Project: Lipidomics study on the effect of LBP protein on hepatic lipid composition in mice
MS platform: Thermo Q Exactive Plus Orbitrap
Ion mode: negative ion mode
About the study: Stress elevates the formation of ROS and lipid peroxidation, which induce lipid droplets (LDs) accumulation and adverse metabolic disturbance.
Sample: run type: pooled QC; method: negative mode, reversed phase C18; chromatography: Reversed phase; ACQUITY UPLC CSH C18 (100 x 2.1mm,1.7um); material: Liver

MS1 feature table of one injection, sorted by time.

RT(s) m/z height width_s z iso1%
669 954.4998 4.4e5 7 1 47
669 896.4663 4.0e5 8 1 39
669 1502.0864 3.4e5 5 1 108
669 948.4837 2.3e5 7 1 56
669 865.5226 2.0e5 5 - -
669 864.5166 1.9e5 5 - -
669 751.4630 1.7e5 5 - -
669 964.4545 1.6e5 5 - -
669 937.4730 1.5e5 5 - -
669 870.4879 1.2e5 7 - -
669 1181.6934 1.2e5 8 - -
669 801.5682 1.2e5 8 - -
669 876.4854 1.2e5 7 - -
669 622.5383 1.1e5 11 - -
669 1528.0987 9.9e4 5 - -
669 830.4877 8.1e4 10 - -
670 316.7368 9.8e5 26 - -
670 844.5426 6.9e5 7 1 53
670 916.5244 6.5e5 7 1 51
670 318.7349 4.2e5 27 - -
670 808.4991 3.0e5 7 1 64
670 910.5088 2.1e5 5 1 37
670 912.5271 2.0e5 5 - -
670 725.5527 2.0e5 5 - -
670 1209.7267 2.0e5 8 1 82
670 878.5165 1.6e5 8 1 50
670 926.4788 1.5e5 5 1 54
670 838.5058 1.4e5 7 - -
670 868.5142 1.3e5 8 - -
670 894.5366 9.6e4 10 - -
670 844.6453 9.6e4 10 - -
670 760.5818 9.4e4 10 - -
670 271.1896 8.6e4 166 - -
670 306.9354 8.4e4 22 - -
672 786.6025 3.6e5 10 1 44
672 764.5561 2.2e5 5 1 32
672 984.5114 2.1e5 5 - -
672 824.5376 1.9e5 10 1 61
672 740.6014 1.2e5 5 - -
672 769.4806 1.2e5 5 - -
673 686.5691 5.3e5 7 1 42
673 256.9532 3.3e5 27 - -
673 794.5278 1.6e5 7 - -
673 729.5429 9.0e4 7 - -
673 367.9040 8.8e4 26 - -
674 942.5619 9.4e5 6 1 49
674 206.9708 6.4e5 177 - -
674 796.5598 4.1e5 6 - -
674 1010.5486 3.2e5 6 - -
674 952.5163 1.9e5 6 1 65
674 1568.1707 1.8e5 6 - -
674 230.9540 1.5e5 10 - -
674 958.5414 8.3e4 6 - -
676 965.6129 3.2e5 4 - -
676 201.6467 2.8e5 7 - -
676 1594.1897 2.3e5 6 1 109
676 894.6167 1.7e5 8 - -
676 201.8976 1.4e5 6 - -
676 201.6527 1.3e5 6 - -
676 891.5623 1.2e5 13 1 90
676 746.5677 1.1e5 6 - -
677 224.8016 4.6e5 55 - -
677 892.6128 3.3e5 5 - -
677 705.5092 2.2e5 4 - -
677 988.6894 1.9e5 5 - -
677 1036.5645 1.9e5 16 1 76
677 941.6089 1.6e5 5 - -
677 207.4099 1.5e5 5 - -
677 819.6094 1.3e5 5 - -
677 214.9982 1.1e5 26 - -
677 661.5022 1.1e5 5 - -
679 537.4854 6.0e5 12 1 34
679 969.5802 4.8e5 15 1 30
679 1207.7104 4.0e5 15 1 74
679 1617.2451 2.4e5 7 1 80
679 793.5942 1.7e5 8 - -
679 1046.5184 1.3e5 12 - -
679 1019.5351 9.6e4 12 - -
679 655.4945 9.1e4 5 - -
680 1591.2281 5.3e5 7 1 94
680 844.5809 4.0e5 5 1 38
680 962.6747 3.9e5 5 1 49
680 978.5304 3.6e5 9 1 56
680 1688.1955 2.8e5 7 1 102
680 743.5997 2.3e5 7 1 47
680 200.9058 2.0e5 7 - -
680 1659.2162 1.3e5 5 1 92
680 200.9116 1.1e5 7 - -
680 933.5812 1.1e5 5 1 66
680 201.1569 1.0e5 7 - -
681 822.5747 7.5e5 11 1 47
681 908.6337 6.8e5 11 1 63
681 208.4012 6.2e5 8 - -
681 772.5826 5.3e5 8 1 40
681 208.1567 5.3e5 8 - -
681 962.5592 4.1e5 11 1 48
681 788.5552 3.2e5 7 1 37
681 884.5643 2.8e5 11 - -
681 208.4075 2.8e5 8 - -
681 301.5434 2.6e5 15 - -
681 914.5103 2.0e5 9 1 45
681 946.5787 1.9e5 7 1 58
681 1030.5488 1.3e5 15 - -
681 225.1476 1.0e5 18 - -
681 1646.2208 1.0e5 7 1 108
682 1582.1685 3.9e5 5 1 94
682 1500.9061 2.4e5 7 1 92
682 801.5873 1.5e5 5 - -
682 215.9857 8.7e4 22 - -
684 968.5770 7.9e5 15 - -
684 764.5558 4.8e5 7 1 56
684 842.5858 1.8e5 18 1 56
685 950.6052 9.1e5 7 1 54
685 886.5514 6.0e5 8 1 37
685 1018.5919 2.1e5 5 - -
685 816.5707 1.8e5 17 - -
685 213.9136 1.5e5 5 - -
685 1014.7037 1.3e5 5 - -
685 954.5407 1.2e5 4 - -
685 931.5448 1.2e5 5 - -
685 314.2397 8.3e4 101 - -
686 836.5370 6.6e5 7 1 48
686 991.6298 4.5e5 7 1 49
686 845.6263 2.8e5 5 1 58
686 985.6170 1.2e5 5 - -
686 1001.5828 1.0e5 5 - -
686 325.1998 1.0e5 198 - -
686 907.6162 9.7e4 5 - -
688 614.5151 5.7e5 7 1 46
688 722.5452 2.9e5 7 1 43
688 904.5236 1.6e5 5 1 59
688 598.5387 1.3e5 7 - -
688 1059.6166 1.2e5 5 - -
689 965.6137 5.9e5 7 1 48
689 888.5629 1.4e5 8 - -
689 816.6144 1.4e5 8 - -
689 760.5604 1.3e5 5 - -
689 881.6012 1.3e5 7 - -
689 769.6167 1.2e5 7 - -
689 898.5752 1.1e5 49 - -
689 207.4099 1.1e5 7 - -
689 842.6253 1.1e5 11 1 41
689 913.6072 9.9e4 7 1 65
689 866.5847 9.8e4 12 - -
689 887.5995 8.9e4 5 - -
689 335.8886 8.5e4 5 - -
690 819.6110 2.8e5 7 - -
690 740.6020 2.2e5 7 - -
690 803.5604 2.1e5 26 - -
690 1033.6025 1.6e5 5 - -
690 258.9140 1.6e5 15 - -
690 902.5091 1.0e5 51 - -
690 361.1609 8.6e4 19 - -
690 870.5430 8.1e4 27 - -
692 293.1738 9.4e5 15 1 18
692 563.5014 5.4e5 8 1 40
692 868.6414 1.9e5 7 1 49
692 565.5171 1.7e5 9 - -
692 226.9640 1.6e5 12 - -
692 810.6122 1.3e5 7 - -
692 402.8822 1.1e5 12 - -
692 699.4732 1.1e5 15 - -
692 753.4702 1.0e5 13 - -
692 221.1529 9.9e4 18 - -
693 681.5082 1.0e6 7 1 45
693 885.6367 9.5e5 8 1 28
693 1211.7430 6.7e5 8 1 75
693 637.5016 6.0e5 7 1 34
693 627.4731 5.2e5 5 - -
693 890.6238 4.3e5 7 1 59
693 796.5410 3.3e5 5 1 76
693 680.5115 2.3e5 7 - -
693 208.0633 2.2e5 12 - -
693 952.6174 2.2e5 13 - -
693 236.1035 2.1e5 15 - -
693 790.5726 1.5e5 5 - -
693 912.5304 1.3e5 5 - -
693 491.3565 1.3e5 33 - -
693 642.5640 1.2e5 7 - -
693 294.9512 9.5e4 12 - -
693 582.5072 8.4e4 9 - -
695 844.5428 4.3e5 7 1 52
695 1233.7257 1.9e5 8 1 62
695 875.6088 1.6e5 8 - -
695 798.5971 1.5e5 7 1 32
695 341.1064 1.1e5 17 - -
695 715.5741 1.0e5 6 - -
695 1130.5664 9.5e4 11 - -
695 1072.5335 9.0e4 14 - -
695 984.5592 8.7e4 22 1 92
696 994.5928 8.2e5 8 1 54
696 848.5892 7.0e5 8 1 50
696 786.5228 6.0e5 6 1 38
696 214.6545 2.5e5 8 - -
696 1062.5790 2.3e5 14 1 82
696 916.5701 2.0e5 24 1 60
696 988.5776 2.0e5 7 - -
696 215.0201 1.7e5 93 - -
696 1672.2358 1.5e5 6 - -
696 1004.5495 1.4e5 8 1 60
